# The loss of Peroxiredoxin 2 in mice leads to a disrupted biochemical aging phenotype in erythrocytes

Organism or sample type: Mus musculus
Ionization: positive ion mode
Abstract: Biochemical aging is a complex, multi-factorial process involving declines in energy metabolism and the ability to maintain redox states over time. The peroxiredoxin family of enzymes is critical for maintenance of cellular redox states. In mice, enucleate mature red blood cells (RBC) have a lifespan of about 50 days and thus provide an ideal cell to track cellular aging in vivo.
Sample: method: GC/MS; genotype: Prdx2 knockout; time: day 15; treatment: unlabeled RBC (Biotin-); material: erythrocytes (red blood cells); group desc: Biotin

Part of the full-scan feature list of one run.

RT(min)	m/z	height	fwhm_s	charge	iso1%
15.95	57.2	1.1e5	2	-	-
15.95	327.6	7.7e4	2	-	-
15.96	205.2	2.0e5	4	-	-
15.97	133.4	9.9e4	2	-	-
15.97	197.2	8.3e4	1	-	-
15.97	77.0	7.2e4	8	-	-
15.98	268.1	6.5e4	4	-	-
15.98	203.4	6.2e4	3	-	-
15.98	253.1	7.1e4	3	-	-
15.98	222.2	6.8e4	2	-	-
15.99	279.8	1.2e5	2	-	-
15.99	400.9	9.4e4	1	-	-
15.99	163.1	9.0e4	2	-	-
15.99	162.7	7.9e4	3	-	-
16.00	205.9	2.9e5	1	-	-
16.00	190.6	1.6e5	3	-	-
16.00	145.4	7.6e4	2	-	-
16.00	102.9	7.3e4	8	-	-
16.00	295.0	6.6e4	1	-	-
16.00	328.8	6.2e4	1	-	-
16.01	134.1	8.5e4	2	-	-
16.01	95.6	1.4e5	1	-	-
16.01	399.1	7.7e4	3	1	28
16.01	249.1	1.3e5	4	-	-
16.01	340.3	1.1e5	4	-	-
16.02	326.3	1.1e5	1	-	-
16.02	503.3	7.0e4	3	-	-
16.03	95.1	8.0e4	2	-	-
16.03	324.4	7.7e4	2	-	-
16.03	146.1	1.0e5	6	-	-
16.03	145.0	6.2e4	2	-	-
16.04	415.1	1.1e5	4	-	-
16.04	194.1	8.0e4	2	-	-
16.04	315.1	6.5e4	2	-	-
16.05	190.1	9.9e4	2	-	-
16.05	206.0	2.7e5	4	-	-
16.06	205.4	2.1e5	3	-	-
16.06	177.1	1.4e5	2	-	-
16.06	219.2	6.8e4	5	-	-
16.06	72.0	2.1e5	3	-	-
16.06	339.9	1.0e5	3	-	-
16.06	77.0	7.0e4	2	-	-
16.07	223.2	7.1e4	1	-	-
16.07	429.3	1.6e5	5	-	-
16.07	357.3	7.0e4	1	-	-
16.07	176.1	6.9e4	2	-	-
16.08	326.0	1.0e5	5	-	-
16.08	278.2	6.4e4	1	-	-
16.08	132.2	6.3e4	3	-	-
16.09	190.3	1.2e5	2	-	-
16.09	264.8	1.1e5	2	-	-
16.09	162.7	8.4e4	3	-	-
16.10	328.1	8.0e4	2	-	-
16.10	129.1	7.6e4	1	-	-
16.10	57.2	6.2e4	2	-	-
16.10	340.5	2.1e5	2	-	-
16.10	95.3	7.1e4	1	-	-
16.10	93.2	6.1e4	1	-	-
16.11	253.1	9.3e4	2	1	26
16.11	204.2	7.9e4	3	-	-
16.11	105.1	6.5e4	1	-	-
16.11	97.1	1.1e5	2	-	-
16.11	279.4	8.1e4	1	-	-
16.11	161.0	6.6e4	4	-	-
16.12	59.2	8.2e4	2	-	-
16.12	266.2	7.3e4	5	-	-
16.12	176.1	7.1e4	4	-	-
16.12	197.2	6.4e4	3	-	-
16.13	115.0	6.1e4	6	-	-
16.13	280.6	2.0e5	3	-	-
16.13	117.2	7.5e4	2	-	-
16.13	163.1	6.2e4	2	-	-
16.13	220.7	1.0e5	1	-	-
16.13	324.3	6.4e4	3	-	-
16.14	146.5	1.7e5	3	-	-
16.14	416.1	8.0e4	1	-	-
16.14	295.1	6.7e4	2	-	-
16.14	219.2	6.2e4	1	-	-
16.14	97.0	9.0e4	1	-	-
16.14	279.8	6.1e4	3	-	-
16.15	311.1	7.1e4	2	-	-
16.15	96.3	1.5e5	2	-	-
16.15	177.0	1.4e5	4	-	-
16.15	145.4	7.2e4	2	-	-
16.16	251.1	1.3e5	2	-	-
16.16	223.1	6.4e4	2	-	-
16.16	203.1	7.6e4	2	-	-
16.16	339.2	6.2e4	3	-	-
16.16	58.0	7.0e4	1	-	-
16.17	195.1	6.8e4	4	-	-
16.18	264.8	1.2e5	3	-	-
16.18	253.1	1.1e5	2	-	-
16.18	103.0	7.6e4	3	-	-
16.18	222.2	6.8e4	3	-	-
16.18	280.6	2.7e5	2	-	-
16.18	278.8	6.6e4	2	-	-
16.19	146.4	1.3e5	1	-	-
16.19	190.2	8.7e4	6	-	-
16.19	249.3	8.5e4	2	-	-
16.19	329.0	7.1e4	3	-	-
16.19	205.2	2.1e5	5	-	-
16.20	194.1	7.3e4	4	-	-
16.20	416.1	7.3e4	3	-	-
16.20	325.0	2.1e5	1	-	-
16.20	145.5	8.1e4	1	-	-
16.20	135.3	7.2e4	1	-	-
16.21	415.1	1.1e5	4	-	-
16.21	431.2	7.2e4	3	-	-
16.21	163.0	9.0e4	2	-	-
16.22	132.2	9.1e4	1	-	-
16.22	117.0	8.4e4	3	-	-
16.22	134.0	7.2e4	7	-	-
16.22	189.3	7.2e4	3	-	-
16.23	148.1	1.8e5	6	-	-
16.23	131.1	8.4e4	5	-	-
16.24	59.1	1.5e5	2	-	-
16.24	194.3	9.8e4	4	-	-
16.24	129.1	6.9e4	1	-	-
16.24	284.1	6.6e4	3	-	-
16.25	221.1	2.4e5	7	-	-
16.25	266.5	1.2e5	1	-	-
16.26	356.2	9.3e4	4	-	-
16.26	339.1	6.3e4	3	-	-
16.26	146.1	9.1e4	3	-	-
16.26	204.5	1.1e5	2	-	-
16.26	431.2	9.2e4	3	-	-
16.27	96.0	2.6e5	17	-	-
16.27	72.0	9.1e4	3	-	-
16.27	220.5	7.1e4	2	-	-
16.27	430.5	7.8e4	2	-	-
16.28	103.0	8.4e4	1	-	-
16.28	145.7	6.7e4	2	-	-
16.28	354.7	8.2e4	2	-	-
16.28	264.8	7.4e4	1	-	-
16.29	416.1	7.8e4	2	-	-
16.29	266.3	7.0e4	1	-	-
16.29	197.2	7.6e4	1	-	-
16.29	204.0	6.2e4	2	-	-
16.30	190.6	1.4e5	4	-	-
16.30	179.0	7.7e4	6	-	-
16.30	146.4	1.3e5	1	-	-
16.30	399.1	7.5e4	1	-	-
16.30	115.1	7.4e4	3	-	-
16.31	210.1	8.7e4	3	-	-
16.31	265.1	1.5e5	1	-	-
16.31	340.2	1.2e5	2	-	-
16.31	269.1	8.8e4	4	-	-
16.31	295.1	8.3e4	2	-	-
16.31	163.1	7.2e4	1	-	-
16.31	328.1	9.6e4	1	-	-
16.31	132.0	6.7e4	2	-	-
16.32	280.6	2.1e5	3	-	-
16.32	131.1	7.0e4	3	-	-
16.32	268.0	7.9e4	2	-	-
16.33	132.5	1.9e5	2	-	-
16.33	268.2	6.7e4	5	-	-
16.33	190.2	9.3e4	3	-	-
16.34	339.3	1.0e5	2	-	-
16.34	354.6	6.7e4	3	-	-
16.34	279.8	7.7e4	3	-	-
16.34	264.5	6.5e4	2	-	-
16.35	202.8	6.2e4	1	-	-
16.35	248.7	6.1e4	2	-	-
16.35	325.1	2.2e5	8	-	-
16.35	72.1	1.6e5	1	-	-
16.35	326.1	1.1e5	2	-	-
16.35	77.1	7.5e4	5	-	-
16.36	146.3	1.1e5	1	-	-
16.36	266.1	8.1e4	4	-	-
16.36	194.0	8.2e4	2	-	-
16.36	69.1	7.7e4	3	-	-
16.36	311.0	7.1e4	1	-	-
16.37	133.4	1.3e5	2	-	-
16.37	135.2	1.1e5	2	-	-
16.37	204.4	9.9e4	3	-	-
16.37	71.2	6.1e4	1	-	-
16.38	279.3	9.4e4	1	-	-
16.38	280.4	2.3e5	3	-	-
16.38	72.4	2.2e5	2	-	-
16.38	310.6	2.0e5	2	-	-
16.38	95.2	1.2e5	2	-	-
16.38	55.2	1.0e5	3	-	-
16.38	163.0	7.1e4	4	-	-
16.38	309.3	8.1e4	3	-	-
16.38	88.7	7.8e4	1	-	-
16.38	295.3	7.7e4	1	-	-
16.39	129.1	2.8e5	1	-	-
16.39	309.5	1.4e5	2	-	-
16.39	97.1	1.3e5	1	-	-
16.39	131.1	8.4e4	7	-	-
16.39	57.2	7.9e4	2	-	-
16.39	176.2	6.7e4	2	-	-
16.39	103.1	6.1e4	2	-	-
16.39	279.7	1.1e5	3	-	-
16.39	310.0	6.2e4	1	-	-
16.40	340.1	8.5e4	3	-	-
16.40	265.5	8.0e4	1	-	-
16.40	430.2	1.1e5	2	-	-
16.40	197.3	7.2e4	2	-	-
16.40	128.5	6.1e4	3	-	-
16.40	119.1	1.1e5	1	-	-
16.40	327.9	7.2e4	5	-	-
16.41	190.3	1.1e5	1	-	-
16.41	414.9	1.1e5	2	-	-
16.41	204.1	8.5e4	2	-	-
16.41	145.0	7.2e4	2	-	-
16.41	416.1	6.3e4	3	-	-
16.42	356.3	8.8e4	5	-	-
16.42	195.3	6.5e4	3	-	-
16.43	266.3	7.1e4	3	-	-
16.43	313.2	7.3e4	1	-	-
16.43	149.1	1.2e5	6	-	-
16.44	280.5	2.2e5	2	-	-
16.44	429.2	2.0e5	2	-	-
16.44	343.9	9.7e4	2	1	19
16.44	219.2	8.1e4	1	-	-
16.44	194.9	6.7e4	3	1	22
16.45	133.8	8.1e4	1	-	-
16.45	325.9	1.1e5	2	-	-
16.45	189.1	7.0e4	3	-	-
16.46	340.7	2.5e5	2	-	-
16.46	177.0	1.2e5	11	-	-
16.46	96.7	1.2e5	3	-	-
16.46	269.3	7.9e4	1	-	-
16.46	339.2	6.4e4	2	-	-
16.47	355.2	1.8e5	6	-	-
16.47	265.5	7.8e4	1	-	-
16.47	328.1	1.0e5	1	-	-
16.47	162.7	9.5e4	1	-	-
16.48	204.3	9.3e4	2	-	-
16.48	401.0	9.1e4	3	-	-
16.48	87.1	7.0e4	2	-	-
16.48	279.8	1.2e5	2	-	-
16.48	220.6	8.6e4	3	-	-
16.49	117.1	9.0e4	2	-	-
16.49	326.3	8.9e4	2	-	-
16.50	428.7	9.6e4	1	-	-
16.50	315.2	6.2e4	1	-	-
16.50	116.7	6.4e4	3	-	-
16.50	115.0	6.3e4	8	-	-
16.50	131.1	1.1e5	2	-	-
16.50	253.1	8.1e4	2	-	-
16.50	61.1	6.9e4	1	-	-
16.50	97.2	6.6e4	3	-	-
16.50	313.2	6.6e4	2	-	-
16.51	190.3	9.9e4	3	-	-
16.51	279.2	8.4e4	1	-	-
16.51	222.3	6.8e4	3	-	-
16.51	205.8	2.9e5	2	-	-
16.51	325.4	8.7e4	2	-	-
16.51	179.1	7.6e4	2	-	-
16.51	399.1	6.9e4	2	-	-
16.51	254.2	6.1e4	1	-	-
16.51	312.2	6.1e4	3	-	-
16.52	279.8	9.5e4	3	-	-
16.52	210.2	8.9e4	1	-	-
16.52	164.7	6.4e4	2	-	-
16.52	78.1	6.9e4	1	-	-
16.53	194.1	8.3e4	3	-	-
16.53	239.0	7.1e4	1	-	-
16.54	268.0	8.4e4	3	-	-
16.54	428.5	7.3e4	2	-	-
16.55	251.2	1.2e5	2	-	-
16.55	313.3	8.4e4	1	-	-
16.55	149.8	7.8e4	2	-	-
16.55	197.2	7.7e4	3	-	-
16.55	264.4	6.2e4	2	-	-
16.55	132.3	8.3e4	1	-	-
16.56	146.4	2.0e5	2	-	-
16.56	163.0	8.8e4	4	-	-
16.56	190.3	1.2e5	2	-	-
16.56	70.7	8.1e4	2	-	-
16.56	222.2	7.6e4	2	-	-
16.57	95.6	2.1e5	3	-	-
16.57	205.2	2.1e5	10	-	-
16.57	176.9	9.9e4	5	-	-
16.57	72.0	9.1e4	4	-	-
16.57	220.4	7.6e4	2	-	-
16.57	339.9	6.1e4	4	-	-
16.57	192.1	1.7e5	8	-	-
16.57	135.1	1.1e5	2	-	-
16.57	322.9	6.5e4	2	-	-
16.57	280.4	1.8e5	3	-	-
16.57	295.2	7.5e4	3	-	-
16.57	266.2	7.2e4	6	-	-
16.58	219.1	7.9e4	4	-	-
16.58	251.5	7.5e4	2	-	-
16.59	279.4	8.5e4	3	-	-
16.59	401.1	8.0e4	6	-	-
16.59	78.0	8.0e4	1	-	-
16.59	131.1	8.7e4	1	-	-
16.59	415.4	7.6e4	3	-	-
16.59	284.1	6.4e4	5	-	-
16.60	204.5	8.3e4	3	-	-
16.60	340.5	1.1e5	3	-	-
16.60	399.1	8.2e4	1	1	37
16.60	269.1	6.6e4	2	-	-
16.61	103.0	7.6e4	4	-	-
16.61	135.2	9.4e4	3	-	-
16.61	268.5	7.9e4	2	-	-
16.61	93.1	6.2e4	1	-	-
16.62	248.8	1.1e5	1	-	-
16.62	324.1	8.4e4	3	-	-
16.62	131.0	6.9e4	1	-	-
16.62	354.3	6.4e4	2	-	-
16.63	103.0	8.0e4	1	-	-
16.63	72.3	2.6e5	3	-	-
16.63	431.1	8.0e4	2	-	-
16.64	266.1	1.1e5	1	-	-
16.64	356.2	7.6e4	1	-	-
16.65	220.3	8.3e4	2	-	-
16.65	132.2	9.9e4	6	-	-
16.65	219.1	7.4e4	1	-	-
16.65	223.0	6.8e4	4	-	-
16.65	145.3	7.2e4	2	-	-
16.65	77.1	6.6e4	2	-	-
16.66	204.8	1.6e5	1	-	-
16.66	357.1	6.6e4	4	-	-
16.67	91.2	6.1e4	2	-	-
16.67	326.0	1.1e5	3	-	-
16.67	118.6	1.0e5	3	-	-
16.67	146.2	1.2e5	3	-	-
16.67	162.7	7.0e4	2	-	-
16.67	269.1	6.1e4	2	-	-
16.68	96.1	3.0e5	9	-	-
16.68	340.4	1.5e5	2	-	-
16.68	343.1	1.5e5	4	-	-
16.68	190.3	8.1e4	5	-	-
16.68	401.2	7.0e4	1	-	-
16.68	277.9	6.3e4	2	-	-
16.68	339.6	7.8e4	1	-	-
16.69	355.1	2.2e5	5	-	-
16.69	280.0	1.1e5	5	-	-
16.70	253.1	8.0e4	3	-	-
16.70	163.1	7.8e4	1	-	-
16.70	401.0	8.4e4	2	-	-
16.70	178.9	8.3e4	1	-	-
16.70	203.6	8.0e4	2	-	-
16.70	268.1	7.5e4	2	-	-
16.70	339.6	7.4e4	1	-	-
16.70	328.1	1.1e5	2	-	-
16.71	221.0	2.0e5	3	-	-
16.71	284.2	7.8e4	1	-	-
16.71	503.1	7.0e4	1	-	-
16.71	279.2	6.7e4	2	-	-
16.71	179.2	6.7e4	2	-	-
16.72	177.1	1.4e5	2	-	-
16.72	340.2	9.9e4	2	-	-
16.72	189.7	6.3e4	1	-	-
16.72	117.0	7.3e4	3	-	-
16.73	357.1	7.9e4	1	-	-
16.73	354.6	6.9e4	2	-	-
16.73	131.2	6.9e4	3	-	-
16.73	132.4	8.6e4	2	-	-
16.75	134.2	7.5e4	2	-	-
16.75	204.2	6.9e4	3	-	-
16.75	149.2	7.9e4	2	-	-
16.75	253.1	7.0e4	2	-	-
16.75	96.9	1.5e5	1	-	-
16.75	401.2	8.1e4	5	-	-
16.76	95.8	2.1e5	2	-	-
16.76	210.2	8.1e4	2	-	-
16.76	134.0	9.6e4	2	-	-
16.76	279.6	6.7e4	1	-	-
16.77	119.2	9.3e4	3	-	-
16.77	402.1	6.8e4	1	-	-
16.77	280.5	2.5e5	1	-	-
16.77	430.2	1.1e5	4	-	-
16.77	72.4	2.5e5	2	-	-
16.77	192.4	1.9e5	1	-	-
16.77	431.2	8.6e4	2	-	-
16.78	204.7	1.3e5	7	-	-
16.78	269.0	8.0e4	1	-	-
16.78	340.2	7.7e4	2	-	-
16.78	145.1	6.1e4	6	-	-
16.79	205.8	2.4e5	2	-	-
16.79	178.2	7.3e4	1	-	-
16.79	165.1	6.5e4	1	-	-
16.79	189.7	6.2e4	2	-	-
16.80	95.3	9.2e4	4	-	-
16.80	163.1	7.2e4	1	-	-
16.80	219.1	7.9e4	1	-	-
16.80	89.1	6.3e4	1	-	-
16.81	280.3	1.6e5	2	-	-
16.81	81.1	6.6e4	3	-	-
16.81	279.0	6.4e4	6	-	-
16.82	95.8	2.3e5	3	-	-
16.82	266.1	7.7e4	3	-	-
16.82	357.0	7.7e4	3	-	-
16.82	55.1	6.3e4	1	-	-
16.82	415.1	1.1e5	5	-	-
16.82	77.2	6.7e4	1	-	-
16.82	250.2	6.2e4	2	-	-
16.83	295.2	7.8e4	2	-	-
16.83	203.6	7.1e4	2	-	-
16.83	190.3	1.0e5	3	-	-
16.83	131.1	6.6e4	2	-	-
16.84	72.0	8.2e4	1	-	-
16.84	344.0	7.0e4	1	-	-
16.84	249.1	1.1e5	2	-	-
